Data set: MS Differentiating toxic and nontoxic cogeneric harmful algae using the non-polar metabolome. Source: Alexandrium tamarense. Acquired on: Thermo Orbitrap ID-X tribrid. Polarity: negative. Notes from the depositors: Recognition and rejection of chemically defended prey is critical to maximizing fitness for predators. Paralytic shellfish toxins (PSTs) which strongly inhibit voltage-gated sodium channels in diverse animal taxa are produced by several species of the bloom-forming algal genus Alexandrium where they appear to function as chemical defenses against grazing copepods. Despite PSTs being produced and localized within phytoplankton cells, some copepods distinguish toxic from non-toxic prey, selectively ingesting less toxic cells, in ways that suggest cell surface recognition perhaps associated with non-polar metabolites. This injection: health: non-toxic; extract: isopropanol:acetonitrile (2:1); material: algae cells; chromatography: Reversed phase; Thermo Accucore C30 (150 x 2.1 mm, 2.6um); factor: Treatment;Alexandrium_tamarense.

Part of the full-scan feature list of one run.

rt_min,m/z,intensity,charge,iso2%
2.92,451.039,8.3e4,-,-
2.93,487.395,4.5e5,1,-
2.93,1633.045,2.0e5,-,-
2.93,678.495,1.8e5,-,-
2.93,747.484,1.4e5,-,-
2.93,1262.913,1.3e5,-,-
2.93,327.233,1.1e5,-,-
2.94,711.423,3.9e5,1,-
2.94,291.008,1.5e5,-,-
2.95,781.752,2.5e5,1,-
2.95,299.099,2.1e5,-,-
2.95,898.627,1.7e5,1,-
2.95,895.591,1.7e5,1,-
2.95,772.491,1.5e5,-,-
2.95,770.543,1.4e5,-,-
2.95,932.551,1.4e5,-,-
2.95,664.479,1.2e5,1,-
2.95,999.537,9.9e4,1,-
2.95,505.011,9.0e4,-,-
2.95,579.027,8.1e4,-,-
2.95,351.008,7.6e4,-,-
2.96,403.346,3.1e5,1,30
2.96,876.585,2.9e5,1,-
2.96,527.353,2.2e5,-,-
2.96,481.363,2.1e5,-,-
2.96,876.563,1.4e5,1,-
2.96,1002.689,1.3e5,1,-
2.96,345.104,1.2e5,-,-
2.96,940.616,1.1e5,1,-
2.96,771.723,9.4e4,-,-
2.96,787.520,8.9e4,-,-
2.96,273.017,8.9e4,-,-
2.96,778.457,7.7e4,-,-
2.96,806.564,4.1e5,1,-
2.96,883.483,3.3e5,1,-
2.96,623.452,3.2e5,1,-
2.96,764.532,2.8e5,1,-
2.96,465.432,2.0e5,-,-
2.96,462.359,1.3e5,-,-
2.96,1000.556,1.3e5,-,-
2.96,159.975,1.2e5,-,-
2.96,793.454,8.0e4,-,-
2.96,732.467,7.7e4,-,-
2.97,814.548,2.6e5,1,27
2.97,1255.670,2.3e5,1,28
2.97,827.496,2.0e5,1,-
2.97,769.465,1.2e5,-,-
2.98,926.600,1.8e5,1,-
2.98,1609.991,1.7e5,1,36
2.98,667.396,1.3e5,1,-
2.98,618.458,1.1e5,-,-
2.98,1607.977,9.3e4,1,-
2.98,776.532,8.0e4,-,-
2.98,686.477,7.6e4,-,-
2.99,696.506,3.3e5,1,-
2.99,856.485,3.3e5,1,14
2.99,796.559,1.8e5,-,-
2.99,1701.981,9.8e4,1,65
2.99,668.511,9.2e4,-,-
3.00,346.177,1.6e5,-,-
3.00,793.490,1.5e5,-,-
3.00,865.492,1.5e5,1,-
3.00,794.493,1.5e5,-,-
3.01,695.510,2.8e5,1,-
3.01,828.518,2.0e5,1,-
3.01,173.435,1.6e5,-,-
3.01,797.562,1.6e5,-,-
3.01,705.429,1.6e5,1,-
3.01,1588.990,1.3e5,-,-
3.01,883.627,1.2e5,-,-
3.01,231.932,1.2e5,-,-
3.01,170.833,1.0e5,-,-
3.01,1068.531,9.1e4,-,-
3.01,301.217,8.9e4,-,-
3.01,168.836,8.8e4,-,-
3.01,832.615,8.6e4,-,-
3.02,940.513,4.7e5,1,-
3.02,689.463,3.9e5,1,-
3.02,1052.536,2.1e5,1,-
3.02,702.443,1.7e5,-,-
3.02,201.802,1.5e5,-,-
3.02,1776.006,1.0e5,1,-
3.02,537.018,8.9e4,-,-
3.02,651.484,7.5e4,-,-
3.02,1850.983,7.5e4,-,-
3.03,905.471,1.8e5,-,-
3.03,671.428,1.1e5,-,-
3.03,941.516,1.1e5,-,-
3.03,1531.949,1.0e5,1,-
3.03,160.842,8.9e4,-,-
3.04,1771.113,2.6e5,1,66
3.04,517.267,1.5e5,-,-
3.04,735.469,1.2e5,-,-
3.04,1869.133,1.1e5,1,64
3.04,1312.910,9.6e4,-,-
3.04,1770.107,7.5e4,-,-
3.05,1051.255,1.6e5,1,-
3.05,1005.502,1.5e5,1,-
3.05,966.588,8.0e4,1,-
3.06,355.019,1.3e5,-,-
